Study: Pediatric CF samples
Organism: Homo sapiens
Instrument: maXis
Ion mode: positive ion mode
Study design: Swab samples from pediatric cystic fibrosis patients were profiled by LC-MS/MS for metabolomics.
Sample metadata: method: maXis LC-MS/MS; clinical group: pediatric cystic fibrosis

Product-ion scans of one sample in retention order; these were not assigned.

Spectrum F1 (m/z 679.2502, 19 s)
337.104, 45 | 338.107, 8 | 365.134, 100 | 366.136, 18

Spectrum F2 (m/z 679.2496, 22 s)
337.102, 62 | 338.104, 7 | 365.135, 100 | 366.138, 16

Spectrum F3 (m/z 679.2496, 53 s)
337.102, 52 | 338.109, 8 | 339.111, 4 | 365.133, 100 | 366.137, 26 | 367.145, 3

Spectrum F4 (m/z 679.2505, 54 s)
337.101, 39 | 338.109, 6 | 365.136, 100 | 366.144, 15 | 367.141, 4

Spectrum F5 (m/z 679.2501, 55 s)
337.106, 50 | 338.107, 9 | 365.135, 100 | 366.139, 15

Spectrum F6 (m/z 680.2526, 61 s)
337.101, 60 | 338.104, 9 | 339.102, 4 | 365.135, 100 | 366.138, 35

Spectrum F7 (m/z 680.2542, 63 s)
183.106, 3 | 337.106, 42 | 338.107, 8 | 365.134, 100 | 366.137, 22 | 367.142, 4

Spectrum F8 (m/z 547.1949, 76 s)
168.996, 8 | 194.921, 5 | 207.057, 7 | 233.085, 11 | 303.147, 5 | 337.104, 100 | 337.912, 6 | 338.107, 16 | 339.109, 5 | 378.824, 5 | 387.952, 5 | 401.071, 6 | 401.897, 6 | 428.939, 5 | 432.901, 5 | 446.888, 7 | 458.095, 4 | 467.068, 6 | 472.768, 5 | 516.853, 5

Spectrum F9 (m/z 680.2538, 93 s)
235.026, 3 | 337.061, 5 | 337.104, 81 | 338.106, 16 | 365.074, 5 | 365.135, 100 | 366.143, 30 | 393.092, 3 | 395.941, 4 | 564.684, 4

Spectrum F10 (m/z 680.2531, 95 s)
337.103, 53 | 338.109, 6 | 339.111, 4 | 365.134, 100 | 366.134, 19

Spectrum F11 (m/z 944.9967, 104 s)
183.097, 49 | 233.079, 20 | 337.100, 36 | 338.117, 20 | 679.114, 21 | 846.827, 17 | 866.477, 21 | 922.030, 22 | 944.992, 100

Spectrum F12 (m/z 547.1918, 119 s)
233.074, 16 | 308.991, 6 | 337.059, 10 | 337.103, 100 | 338.110, 27 | 339.288, 5 | 381.972, 6 | 383.098, 5 | 389.090, 4 | 407.056, 4 | 416.735, 4 | 417.078, 4 | 424.817, 7 | 450.977, 4 | 508.934, 4

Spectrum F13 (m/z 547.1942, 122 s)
233.078, 30 | 261.107, 8 | 337.105, 100 | 338.100, 27 | 339.118, 6 | 358.409, 9 | 361.023, 7 | 369.782, 6 | 383.094, 5 | 387.007, 6 | 407.051, 6 | 427.118, 6 | 437.371, 6 | 447.042, 6 | 447.417, 6 | 451.872, 7 | 470.687, 6 | 474.927, 9 | 491.277, 6 | 501.057, 6 | 527.413, 8

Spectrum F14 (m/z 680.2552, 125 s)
337.105, 55 | 338.108, 9 | 365.135, 100 | 366.137, 14 | 367.142, 7

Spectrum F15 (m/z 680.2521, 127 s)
337.101, 34 | 338.105, 10 | 365.136, 100 | 366.135, 13 | 367.117, 4 | 367.148, 4

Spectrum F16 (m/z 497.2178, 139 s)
183.103, 6 | 207.023, 7 | 215.021, 5 | 230.000, 7 | 261.111, 5 | 285.070, 6 | 300.980, 12 | 321.204, 6 | 331.212, 7 | 337.104, 100 | 338.112, 15 | 339.120, 5 | 339.249, 6 | 350.238, 6 | 356.981, 5 | 382.145, 6 | 388.444, 10 | 406.757, 8 | 433.960, 5 | 441.803, 6 | 453.951, 7 | 467.187, 6

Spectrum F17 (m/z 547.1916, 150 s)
181.056, 5 | 202.964, 5 | 233.076, 16 | 234.075, 6 | 244.894, 6 | 318.850, 7 | 337.104, 100 | 338.109, 25 | 339.101, 11 | 347.033, 7 | 371.053, 7 | 396.996, 6 | 409.906, 5

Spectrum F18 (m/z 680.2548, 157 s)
337.102, 65 | 338.105, 7 | 365.136, 100 | 366.138, 26

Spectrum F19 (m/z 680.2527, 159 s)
337.104, 58 | 338.107, 10 | 365.135, 100 | 366.139, 26 | 367.138, 5

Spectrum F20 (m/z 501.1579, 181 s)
127.036, 8 | 139.036, 14 | 203.059, 8 | 206.057, 8 | 247.104, 10 | 251.045, 7 | 253.076, 7 | 255.002, 11 | 257.759, 8 | 261.058, 7 | 270.993, 11 | 277.099, 7 | 306.948, 7 | 309.062, 8 | 352.086, 8 | 377.043, 8 | 385.028, 8 | 389.006, 7 | 415.293, 11 | 435.916, 9 | 471.121, 7 | 501.151, 100

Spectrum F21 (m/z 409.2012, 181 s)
101.051, 5 | 125.059, 7 | 151.031, 5 | 181.082, 5 | 189.049, 5 | 207.030, 7 | 222.989, 10 | 235.039, 5 | 267.071, 7 | 269.084, 6 | 277.093, 6 | 277.135, 5 | 280.057, 7 | 283.085, 5 | 290.844, 6 | 304.944, 7 | 311.028, 6 | 331.206, 7 | 368.435, 6 | 391.194, 100 | 392.196, 15 | 409.200, 36

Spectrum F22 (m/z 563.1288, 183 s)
154.992, 7 | 181.080, 7 | 185.078, 7 | 207.016, 10 | 219.017, 21 | 233.084, 7 | 237.027, 10 | 251.124, 100 | 252.127, 16 | 253.144, 12 | 312.878, 7 | 313.054, 9 | 337.105, 19 | 351.056, 7 | 365.126, 9 | 366.146, 7 | 369.056, 7 | 385.075, 9 | 403.079, 7 | 403.460, 8 | 427.094, 7 | 517.114, 11

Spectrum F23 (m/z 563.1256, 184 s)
145.017, 5 | 163.085, 5 | 167.070, 5 | 185.014, 5 | 193.092, 7 | 219.015, 4 | 251.125, 100 | 252.128, 7 | 293.135, 6 | 295.045, 5 | 336.957, 5 | 337.072, 5 | 337.105, 10 | 338.114, 5 | 365.130, 22 | 403.089, 8 | 410.249, 6 | 451.260, 4 | 462.915, 5 | 467.492, 5 | 491.861, 4 | 517.119, 5

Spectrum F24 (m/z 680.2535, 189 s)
337.102, 48 | 338.106, 10 | 365.133, 100 | 366.136, 21 | 367.139, 4

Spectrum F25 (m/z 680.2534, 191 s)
337.102, 49 | 338.110, 11 | 365.134, 100 | 366.136, 24

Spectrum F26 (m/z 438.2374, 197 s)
150.067, 64 | 152.999, 67 | 167.040, 57 | 197.985, 65 | 200.044, 97 | 207.048, 84 | 209.122, 62 | 219.081, 63 | 225.094, 56 | 234.068, 72 | 237.095, 57 | 239.130, 54 | 243.047, 57 | 256.032, 61 | 275.023, 67 | 296.132, 59 | 315.250, 78 | 333.242, 100 | 356.837, 74 | 383.097, 64 | 392.093, 74 | 438.238, 100

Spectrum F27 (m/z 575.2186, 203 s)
99.045, 5 | 149.062, 5 | 202.110, 10 | 207.100, 5 | 225.152, 6 | 261.108, 22 | 263.091, 5 | 265.138, 6 | 273.128, 5 | 330.975, 6 | 337.103, 76 | 338.112, 9 | 365.036, 7 | 365.136, 100 | 366.140, 26 | 366.975, 6 | 367.142, 10 | 417.090, 5 | 449.229, 5 | 474.021, 7 | 497.915, 6 | 575.220, 9

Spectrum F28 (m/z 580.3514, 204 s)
87.043, 5 | 111.080, 4 | 131.069, 5 | 169.043, 4 | 207.100, 39 | 208.103, 7 | 239.117, 4 | 265.141, 38 | 266.145, 11 | 267.098, 5 | 267.153, 11 | 267.228, 6 | 315.031, 5 | 321.173, 6 | 323.145, 6 | 337.102, 100 | 338.107, 20 | 365.138, 6 | 405.001, 4 | 421.201, 5 | 502.126, 5 | 523.270, 9

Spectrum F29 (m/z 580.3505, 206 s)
165.090, 3 | 167.068, 5 | 209.113, 5 | 247.024, 5 | 251.120, 3 | 265.144, 10 | 266.048, 3 | 267.157, 41 | 268.158, 8 | 271.081, 4 | 290.985, 4 | 319.081, 3 | 337.104, 100 | 338.107, 25 | 365.130, 6 | 366.143, 3 | 402.030, 3 | 417.162, 3 | 428.984, 3 | 470.229, 3

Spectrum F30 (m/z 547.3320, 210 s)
89.064, 6 | 124.044, 4 | 133.086, 12 | 172.082, 5 | 179.069, 4 | 181.046, 9 | 181.090, 4 | 233.078, 9 | 233.112, 4 | 234.085, 4 | 235.046, 6 | 253.131, 4 | 265.138, 4 | 321.165, 5 | 337.102, 100 | 338.108, 27 | 349.130, 5 | 365.136, 8 | 369.156, 4 | 371.055, 4 | 448.931, 4 | 460.123, 4

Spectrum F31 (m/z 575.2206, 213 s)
158.997, 13 | 169.055, 9 | 203.075, 10 | 207.133, 10 | 209.147, 11 | 237.134, 11 | 243.102, 12 | 243.124, 11 | 255.945, 10 | 261.114, 19 | 263.128, 12 | 264.097, 11 | 265.138, 27 | 293.040, 11 | 294.193, 10 | 309.035, 11 | 337.103, 96 | 338.101, 24 | 365.136, 100 | 366.138, 48 | 451.180, 9 | 531.146, 13

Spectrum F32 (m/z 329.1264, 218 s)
91.053, 8 | 105.034, 87 | 107.083, 7 | 134.999, 7 | 141.024, 9 | 149.059, 100 | 153.016, 7 | 153.065, 9 | 159.032, 10 | 175.034, 13 | 191.056, 9 | 193.073, 7 | 211.068, 10 | 215.017, 7 | 217.089, 13 | 224.090, 8 | 229.066, 15 | 247.082, 16 | 260.117, 11 | 283.125, 16 | 285.100, 7 | 301.126, 14

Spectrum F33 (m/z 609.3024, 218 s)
267.155, 100 | 268.159, 14 | 365.132, 15 | 366.139, 6

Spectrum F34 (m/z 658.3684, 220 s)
120.076, 5 | 133.086, 7 | 164.922, 6 | 173.033, 7 | 181.048, 9 | 209.087, 7 | 292.166, 6 | 303.110, 6 | 309.094, 5 | 338.110, 7 | 389.269, 6 | 411.135, 6 | 418.099, 6 | 446.766, 7 | 466.494, 7 | 488.895, 6 | 502.060, 6 | 515.133, 6 | 546.333, 5 | 611.180, 5 | 641.333, 6 | 658.371, 100

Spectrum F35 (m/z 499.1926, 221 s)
133.062, 6 | 149.056, 5 | 165.044, 7 | 181.050, 100 | 182.053, 15 | 189.001, 7 | 215.058, 6 | 267.156, 14 | 277.760, 6 | 314.039, 5 | 325.091, 15 | 328.070, 6 | 335.148, 5 | 337.103, 11 | 339.101, 5 | 351.177, 7 | 355.094, 9 | 375.105, 6 | 386.211, 6 | 404.037, 5 | 429.140, 6 | 499.187, 48

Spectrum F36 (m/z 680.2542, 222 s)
133.087, 4 | 337.106, 51 | 338.109, 8 | 365.135, 100 | 366.139, 19 | 367.138, 3

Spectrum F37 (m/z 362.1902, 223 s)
105.033, 86 | 133.086, 11 | 143.020, 6 | 149.022, 8 | 153.021, 6 | 153.051, 7 | 163.074, 100 | 164.075, 9 | 165.089, 5 | 181.049, 19 | 182.058, 5 | 183.063, 6 | 223.100, 5 | 237.029, 5 | 259.081, 16 | 307.075, 5 | 316.180, 6 | 325.094, 6 | 331.167, 7 | 359.688, 10 | 360.188, 7 | 362.191, 27

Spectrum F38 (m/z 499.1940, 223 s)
98.987, 5 | 108.089, 3 | 138.032, 3 | 140.044, 6 | 155.069, 3 | 181.049, 100 | 182.052, 14 | 183.052, 4 | 199.062, 6 | 219.105, 3 | 227.056, 4 | 235.054, 4 | 236.109, 4 | 256.043, 3 | 261.110, 5 | 268.156, 4 | 282.042, 4 | 305.098, 3 | 325.095, 10 | 353.027, 5 | 355.057, 4 | 499.192, 21

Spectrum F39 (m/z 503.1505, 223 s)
116.992, 7 | 127.038, 8 | 135.115, 12 | 149.063, 8 | 181.050, 29 | 183.056, 8 | 199.046, 7 | 207.098, 9 | 219.016, 7 | 223.098, 7 | 261.106, 11 | 267.156, 18 | 291.122, 16 | 293.143, 8 | 318.993, 8 | 337.044, 7 | 357.081, 7 | 407.079, 8 | 445.108, 8 | 500.192, 9 | 501.224, 13 | 503.154, 100

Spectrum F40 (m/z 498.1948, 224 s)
140.045, 4 | 181.049, 100 | 182.054, 15 | 275.088, 4 | 325.088, 7 | 343.098, 5

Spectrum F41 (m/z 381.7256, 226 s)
89.058, 52 | 105.032, 80 | 133.083, 71 | 149.061, 55 | 177.109, 60 | 181.050, 56 | 196.084, 100 | 213.042, 34 | 215.019, 33 | 218.102, 66 | 225.057, 47 | 247.134, 35 | 261.124, 59 | 262.126, 62 | 265.048, 44 | 269.099, 59 | 271.124, 45 | 304.037, 36 | 343.028, 38 | 355.119, 34 | 356.973, 35 | 359.174, 65

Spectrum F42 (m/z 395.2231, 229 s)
89.061, 100 | 91.065, 47 | 102.068, 41 | 119.005, 45 | 129.094, 49 | 133.072, 49 | 147.045, 48 | 166.086, 51 | 182.080, 45 | 192.061, 75 | 195.126, 46 | 201.013, 45 | 204.064, 44 | 226.069, 42 | 249.113, 49 | 257.077, 55 | 266.097, 69 | 281.131, 48 | 284.006, 43 | 310.119, 42 | 334.034, 55 | 393.190, 97

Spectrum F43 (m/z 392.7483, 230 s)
131.077, 73 | 133.101, 73 | 161.017, 97 | 177.114, 100 | 187.112, 62 | 188.103, 80 | 191.068, 78 | 201.120, 66 | 203.064, 77 | 215.033, 70 | 249.149, 65 | 253.094, 77 | 265.141, 63 | 285.189, 73 | 295.064, 80 | 298.164, 71 | 307.029, 63 | 339.082, 72 | 351.121, 83 | 353.075, 73 | 361.138, 75 | 390.184, 82

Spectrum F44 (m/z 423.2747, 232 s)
89.059, 53 | 133.084, 28 | 144.078, 18 | 163.079, 15 | 177.113, 100 | 181.045, 29 | 199.137, 18 | 225.148, 18 | 240.114, 21 | 249.059, 16 | 256.083, 15 | 265.162, 31 | 283.177, 22 | 284.179, 16 | 303.144, 20 | 310.011, 15 | 337.107, 22 | 403.210, 19 | 404.212, 17 | 405.212, 19 | 421.182, 16 | 421.221, 37

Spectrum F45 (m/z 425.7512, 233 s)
89.061, 67 | 91.063, 41 | 133.089, 100 | 144.079, 38 | 175.027, 42 | 177.112, 92 | 190.055, 39 | 193.085, 43 | 225.143, 55 | 232.064, 46 | 237.039, 37 | 254.094, 37 | 277.100, 40 | 283.047, 51 | 283.171, 51 | 285.060, 44 | 306.155, 45 | 313.056, 54 | 323.103, 48 | 331.179, 45 | 367.026, 41 | 391.191, 60

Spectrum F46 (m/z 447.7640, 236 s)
89.057, 52 | 133.085, 86 | 139.053, 26 | 167.073, 27 | 177.109, 100 | 178.113, 26 | 199.122, 24 | 209.086, 25 | 222.149, 28 | 233.075, 48 | 245.070, 42 | 247.073, 28 | 259.122, 23 | 261.109, 53 | 268.094, 40 | 283.171, 25 | 284.140, 24 | 303.047, 33 | 307.115, 25 | 415.163, 38 | 445.279, 28 | 446.190, 23

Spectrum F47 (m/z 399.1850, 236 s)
191.074, 13 | 192.079, 4 | 193.071, 11 | 194.077, 5 | 203.114, 7 | 204.112, 4 | 211.087, 46 | 212.089, 12 | 227.055, 6 | 229.092, 96 | 230.095, 16 | 231.091, 15 | 245.069, 7 | 247.102, 100 | 248.106, 24 | 249.101, 11 | 263.083, 3 | 381.177, 8 | 399.184, 16

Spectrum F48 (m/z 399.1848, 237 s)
105.033, 17 | 107.086, 9 | 135.079, 6 | 137.043, 8 | 181.052, 7 | 185.067, 6 | 193.070, 22 | 211.085, 21 | 212.083, 6 | 213.092, 6 | 215.021, 13 | 227.067, 9 | 229.090, 95 | 230.092, 28 | 231.091, 25 | 245.079, 12 | 247.101, 100 | 248.105, 11 | 263.084, 11 | 379.198, 6 | 381.177, 14 | 399.180, 21

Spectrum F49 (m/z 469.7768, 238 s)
89.061, 28 | 90.063, 10 | 130.065, 9 | 133.085, 100 | 166.089, 23 | 175.096, 25 | 177.110, 25 | 221.138, 24 | 232.127, 9 | 239.149, 11 | 261.111, 11 | 265.137, 11 | 265.164, 18 | 266.168, 12 | 277.094, 16 | 283.174, 18 | 305.161, 10 | 330.060, 10 | 375.034, 9 | 451.033, 11 | 467.258, 15 | 468.231, 11

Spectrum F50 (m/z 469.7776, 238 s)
89.061, 40 | 133.085, 100 | 144.076, 62 | 146.091, 46 | 166.088, 41 | 177.113, 89 | 188.104, 36 | 195.117, 26 | 221.137, 39 | 235.078, 31 | 239.147, 32 | 261.116, 27 | 263.087, 24 | 283.167, 39 | 284.144, 23 | 292.875, 25 | 294.148, 22 | 324.103, 25 | 355.122, 24 | 385.147, 22 | 453.217, 32 | 467.259, 23

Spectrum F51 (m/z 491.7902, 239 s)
45.036, 25 | 89.063, 25 | 133.063, 26 | 133.085, 100 | 134.084, 33 | 155.096, 24 | 166.088, 26 | 177.111, 96 | 178.126, 27 | 188.101, 28 | 231.147, 29 | 233.071, 46 | 247.094, 25 | 261.117, 42 | 266.041, 25 | 274.053, 28 | 283.175, 41 | 299.124, 29 | 324.987, 25 | 337.105, 51 | 388.011, 27 | 484.913, 27

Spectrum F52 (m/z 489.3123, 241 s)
123.089, 11 | 133.085, 63 | 145.085, 28 | 161.063, 12 | 173.078, 16 | 177.111, 63 | 183.072, 14 | 221.138, 14 | 233.077, 100 | 247.082, 11 | 265.161, 18 | 279.069, 31 | 279.119, 30 | 279.162, 21 | 281.070, 13 | 281.133, 30 | 281.171, 11 | 283.152, 11 | 301.026, 12 | 376.966, 22 | 387.676, 12 | 487.764, 12

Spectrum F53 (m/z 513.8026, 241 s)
87.046, 13 | 131.083, 13 | 133.084, 71 | 144.073, 15 | 177.112, 41 | 191.150, 16 | 199.116, 14 | 201.070, 17 | 210.127, 19 | 221.147, 32 | 229.070, 13 | 233.077, 100 | 259.102, 13 | 263.057, 15 | 275.074, 15 | 283.172, 30 | 305.139, 37 | 306.143, 14 | 307.116, 18 | 337.104, 15 | 393.034, 12 | 496.153, 14

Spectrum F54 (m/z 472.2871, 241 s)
105.035, 8 | 133.084, 10 | 144.077, 9 | 170.064, 7 | 233.077, 92 | 234.082, 10 | 261.108, 100 | 262.111, 23 | 263.076, 7 | 263.125, 32 | 264.125, 13 | 265.112, 9 | 265.138, 13 | 269.089, 7 | 283.181, 7 | 285.066, 11 | 316.005, 8 | 329.088, 8 | 343.104, 9 | 355.099, 11 | 368.092, 8 | 416.255, 7

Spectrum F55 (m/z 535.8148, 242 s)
89.059, 26 | 133.087, 100 | 149.098, 22 | 177.110, 37 | 233.077, 51 | 283.172, 39 | 313.086, 29 | 323.153, 76 | 324.104, 73 | 324.151, 34 | 325.105, 39 | 325.195, 77 | 326.201, 20 | 327.120, 19 | 327.169, 18 | 335.093, 19 | 337.120, 23 | 338.097, 18 | 341.105, 29 | 431.136, 21 | 437.139, 18 | 533.437, 17

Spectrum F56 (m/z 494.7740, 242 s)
133.084, 14 | 177.112, 19 | 181.049, 42 | 185.078, 12 | 215.024, 15 | 230.070, 10 | 233.077, 9 | 249.044, 20 | 267.052, 66 | 268.054, 9 | 283.156, 15 | 285.022, 18 | 285.063, 100 | 286.066, 9 | 303.029, 78 | 305.028, 20 | 311.080, 9 | 319.103, 10 | 388.110, 30 | 459.133, 15 | 460.130, 9 | 494.767, 10

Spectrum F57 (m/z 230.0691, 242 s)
105.033, 100 | 106.037, 15 | 149.059, 61 | 150.064, 12 | 160.990, 16 | 179.001, 14 | 181.037, 4 | 197.011, 25 | 202.014, 5 | 215.021, 60 | 216.027, 6

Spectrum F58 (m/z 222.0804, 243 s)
105.034, 51 | 106.035, 9 | 121.036, 3 | 123.030, 3 | 147.048, 7 | 149.057, 10 | 163.024, 15 | 165.023, 3 | 165.059, 5 | 181.034, 19 | 182.035, 6 | 189.041, 6 | 199.045, 100 | 200.047, 23 | 201.041, 20 | 207.048, 15

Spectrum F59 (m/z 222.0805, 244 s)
105.034, 52 | 106.036, 8 | 119.035, 5 | 145.014, 7 | 149.058, 13 | 163.024, 10 | 165.059, 6 | 173.016, 4 | 181.033, 21 | 182.033, 6 | 183.031, 5 | 189.041, 5 | 199.044, 100 | 200.047, 20 | 201.042, 15 | 207.049, 9 | 208.048, 6

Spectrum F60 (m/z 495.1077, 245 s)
105.033, 5 | 149.058, 6 | 151.037, 6 | 160.988, 16 | 163.027, 5 | 178.999, 21 | 181.048, 10 | 197.010, 27 | 215.021, 80 | 216.030, 8 | 230.071, 6 | 233.034, 7 | 237.090, 13 | 241.036, 5 | 249.043, 36 | 267.052, 69 | 285.015, 16 | 285.064, 100 | 286.065, 6 | 295.132, 5 | 303.029, 23 | 305.031, 10

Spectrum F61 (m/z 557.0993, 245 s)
133.086, 11 | 144.076, 3 | 149.061, 7 | 215.024, 7 | 221.139, 3 | 233.074, 6 | 249.040, 12 | 267.054, 25 | 268.056, 5 | 283.181, 3 | 285.065, 39 | 286.062, 6 | 301.046, 4 | 347.008, 48 | 348.014, 4 | 349.162, 6 | 365.021, 100 | 366.021, 11 | 367.020, 4

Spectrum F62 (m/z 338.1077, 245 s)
105.034, 75 | 106.037, 22 | 149.062, 16 | 160.990, 24 | 163.028, 10 | 179.000, 23 | 180.002, 12 | 181.038, 11 | 197.010, 59 | 198.016, 15 | 199.043, 11 | 207.057, 17 | 215.022, 100 | 216.026, 18 | 217.025, 8 | 219.013, 15 | 225.063, 10 | 233.034, 12 | 267.052, 15 | 268.061, 8 | 285.064, 30 | 286.065, 14

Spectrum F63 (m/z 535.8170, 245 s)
89.057, 48 | 133.085, 100 | 134.088, 21 | 177.111, 52 | 189.127, 21 | 221.139, 40 | 230.068, 27 | 233.078, 61 | 239.154, 23 | 261.107, 20 | 268.090, 19 | 295.134, 21 | 323.147, 49 | 324.155, 18 | 325.062, 25 | 325.123, 40 | 325.163, 37 | 325.195, 60 | 326.199, 28 | 326.677, 17 | 328.118, 19 | 492.258, 20
